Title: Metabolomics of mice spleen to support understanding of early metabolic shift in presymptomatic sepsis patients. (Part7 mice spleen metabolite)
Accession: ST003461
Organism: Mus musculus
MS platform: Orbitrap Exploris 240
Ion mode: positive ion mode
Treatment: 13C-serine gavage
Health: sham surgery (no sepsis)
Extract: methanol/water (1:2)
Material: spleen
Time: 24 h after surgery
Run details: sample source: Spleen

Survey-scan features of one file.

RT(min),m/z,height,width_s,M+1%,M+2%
5.53,81.034,7.9e5,3,-,-
5.53,359.241,7.3e5,3,-,-
5.53,99.044,5.0e5,3,-,-
5.53,818.417,2.5e5,3,-,-
5.53,343.023,2.1e5,3,-,-
5.53,613.813,2.0e5,3,59,-
5.53,119.959,1.9e5,118,-,-
5.53,650.375,1.7e5,5,72,-
5.53,318.202,1.6e5,3,-,-
5.53,556.346,1.4e5,4,48,-
5.55,384.722,2.8e5,3,-,-
5.55,689.346,2.2e5,3,-,-
5.55,360.214,2.1e5,3,-,-
5.55,509.649,1.9e5,3,-,-
5.55,276.155,1.8e5,3,-,-
5.56,215.139,9.5e5,5,10,-
5.56,260.160,7.6e5,3,17,-
5.56,134.081,7.3e5,3,-,-
5.56,255.132,6.3e5,3,-,-
5.56,251.106,5.7e5,3,-,-
5.56,227.139,5.6e5,3,-,-
5.56,171.113,5.1e5,3,-,-
5.56,282.143,3.4e5,3,-,-
5.56,474.304,2.7e5,3,-,-
5.56,408.176,2.5e5,2,-,-
5.56,389.251,2.3e5,3,-,-
5.56,676.386,1.9e5,3,100,-
5.56,268.127,1.8e5,3,-,-
5.56,403.230,1.6e5,3,-,-
5.57,373.281,9.9e5,3,-,-
5.57,149.060,8.9e5,3,-,-
5.57,131.049,5.9e5,3,-,-
5.57,385.085,3.5e5,2,-,-
5.57,421.256,2.8e5,3,-,-
5.57,634.335,2.6e5,3,69,-
5.57,103.054,2.5e5,3,-,-
5.57,209.102,2.5e5,4,-,-
5.57,246.145,2.4e5,3,-,-
5.57,565.675,2.2e5,3,-,-
5.57,368.145,2.2e5,3,-,-
5.57,208.133,2.1e5,5,-,-
5.57,317.182,1.5e5,5,-,-
5.58,188.068,1.2e6,3,-,-
5.58,406.680,9.7e5,3,38,-
5.58,266.011,7.6e5,3,-,-
5.58,350.184,6.0e5,3,-,-
5.58,349.167,3.9e5,3,-,-
5.58,604.331,3.3e5,3,72,-
5.58,566.654,2.9e5,3,89,-
5.58,247.111,2.6e5,9,-,-
5.58,373.208,2.6e5,3,-,-
5.58,485.308,1.4e5,3,-,-
5.59,969.307,1.6e6,4,14,-
5.59,969.056,1.5e6,3,73,-
5.59,545.810,1.5e6,3,56,-
5.59,969.808,7.3e5,4,-,-
5.59,968.805,7.0e5,3,-,-
5.59,646.373,6.1e5,3,76,-
5.59,436.256,5.1e5,3,-,-
5.59,150.058,3.7e5,3,-,-
5.59,780.043,3.6e5,3,-,-
5.59,373.256,3.5e5,3,-,-
5.59,271.109,3.3e5,3,-,-
5.59,779.842,3.1e5,3,-,-
5.59,646.206,2.6e5,3,39,-
5.59,780.244,2.3e5,3,-,-
5.59,780.444,2.0e5,3,-,-
5.59,819.446,1.7e5,3,-,-
5.59,819.245,1.7e5,3,-,-
5.59,384.772,1.6e5,3,-,-
5.59,572.769,1.6e5,3,-,-
5.59,86.206,1.4e5,3,-,-
5.59,185.128,1.4e5,2,-,-
5.59,974.550,1.3e5,3,-,-
5.60,555.307,1.6e6,3,56,-
5.60,364.209,8.1e5,3,66,-
5.60,646.540,6.5e5,3,-,-
5.60,452.740,6.1e5,3,30,-
5.60,786.431,5.3e5,3,-,-
5.60,786.229,4.6e5,2,-,-
5.60,646.874,3.7e5,3,-,-
5.60,424.230,3.4e5,3,-,-
5.60,778.450,2.9e5,3,-,-
5.60,778.249,2.9e5,3,-,-
5.60,786.630,2.6e5,3,-,-
5.60,786.030,2.5e5,3,71,-
5.60,778.650,2.2e5,3,-,-
5.60,304.150,2.2e5,3,-,-
5.60,86.162,2.0e5,3,-,-
5.60,786.832,1.8e5,4,-,-
5.60,778.851,1.7e5,3,-,-
5.60,778.050,1.6e5,3,62,-
5.60,779.643,1.5e5,5,-,-
5.61,288.192,1.4e6,3,-,-
5.61,509.306,6.7e5,3,-,-
5.61,393.733,6.6e5,3,36,-
5.61,213.160,3.5e5,3,-,-
5.61,542.330,1.5e5,3,-,-
5.62,801.452,1.1e6,3,-,-
5.62,801.051,1.1e6,3,18,-
